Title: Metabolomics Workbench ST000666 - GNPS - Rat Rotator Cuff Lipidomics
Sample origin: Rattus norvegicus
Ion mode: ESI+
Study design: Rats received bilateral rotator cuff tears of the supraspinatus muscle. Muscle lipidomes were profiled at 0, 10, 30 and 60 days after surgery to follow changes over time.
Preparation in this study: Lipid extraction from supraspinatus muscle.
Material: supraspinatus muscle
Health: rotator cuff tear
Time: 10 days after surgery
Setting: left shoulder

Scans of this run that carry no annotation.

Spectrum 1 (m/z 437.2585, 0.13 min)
[59.063 43]; [149.030 3]; [195.035 8]; [256.963 12]; [272.969 2]; [274.974 12]; [290.919 4]; [292.899 5]; [292.986 13]; [316.905 5]; [316.984 2]; [332.921 3]; [334.910 6]; [350.942 2]; [376.953 7]; [385.312 2]; [395.004 6]; [395.064 2]; [402.339 9]; [437.261 100]

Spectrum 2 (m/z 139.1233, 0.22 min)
[56.052 4]; [56.968 17]; [56.975 4]; [97.077 39]; [139.123 100]

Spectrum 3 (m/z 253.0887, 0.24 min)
[59.063 39]; [116.968 32]; [195.036 100]; [253.089 9]

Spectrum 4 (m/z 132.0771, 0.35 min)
[72.057 4]; [86.072 4]; [87.056 14]; [87.080 4]; [90.056 84]; [114.066 9]; [115.051 5]; [132.077 100]

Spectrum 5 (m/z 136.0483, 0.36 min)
[65.041 11]; [136.050 100]

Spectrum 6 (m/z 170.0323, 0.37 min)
[152.022 41]; [170.032 100]

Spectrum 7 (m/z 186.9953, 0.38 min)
[104.993 100]; [112.896 17]; [152.022 8]; [170.033 35]; [186.996 12]

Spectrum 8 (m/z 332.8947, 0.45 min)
[136.940 100]; [218.942 8]; [234.180 3]; [234.917 86]; [332.897 10]

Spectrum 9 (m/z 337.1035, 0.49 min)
[59.064 8]; [96.924 2]; [112.897 2]; [143.116 2]; [143.153 5]; [160.908 3]; [164.076 3]; [176.876 4]; [179.003 2]; [196.884 4]; [201.047 4]; [207.069 2]; [236.141 2]; [238.893 2]; [238.920 4]; [254.913 2]; [254.926 2]; [254.973 38]; [255.022 2]; [255.160 2]; [277.058 2]; [277.150 2]; [279.091 14]; [281.134 2]; [296.090 2]; [296.159 2]; [319.242 7]; [337.103 100]

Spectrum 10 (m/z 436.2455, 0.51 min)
[355.263 12]; [373.276 4]; [426.139 100]; [426.321 4]; [436.247 18]

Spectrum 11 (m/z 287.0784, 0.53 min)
[59.062 9]; [59.068 5]; [81.072 5]; [136.937 5]; [149.103 5]; [159.039 4]; [170.093 28]; [171.077 6]; [180.113 4]; [180.978 12]; [182.099 6]; [197.141 8]; [198.986 8]; [200.062 4]; [224.105 4]; [224.135 11]; [227.143 9]; [232.993 52]; [241.129 100]; [252.202 5]; [266.130 7]; [266.151 52]; [266.163 9]; [266.172 5]; [266.182 13]; [269.205 10]; [270.156 7]; [287.077 31]

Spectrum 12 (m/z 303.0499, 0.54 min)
[59.063 12]; [147.113 9]; [159.032 7]; [170.089 16]; [173.094 8]; [197.141 11]; [200.056 11]; [209.055 11]; [214.149 8]; [220.967 13]; [232.993 34]; [233.009 4]; [233.078 12]; [241.130 100]; [241.175 20]; [255.114 12]; [266.117 6]; [266.157 27]; [266.175 9]; [266.207 6]; [266.222 9]; [287.095 57]; [287.125 20]; [287.154 10]; [303.051 66]
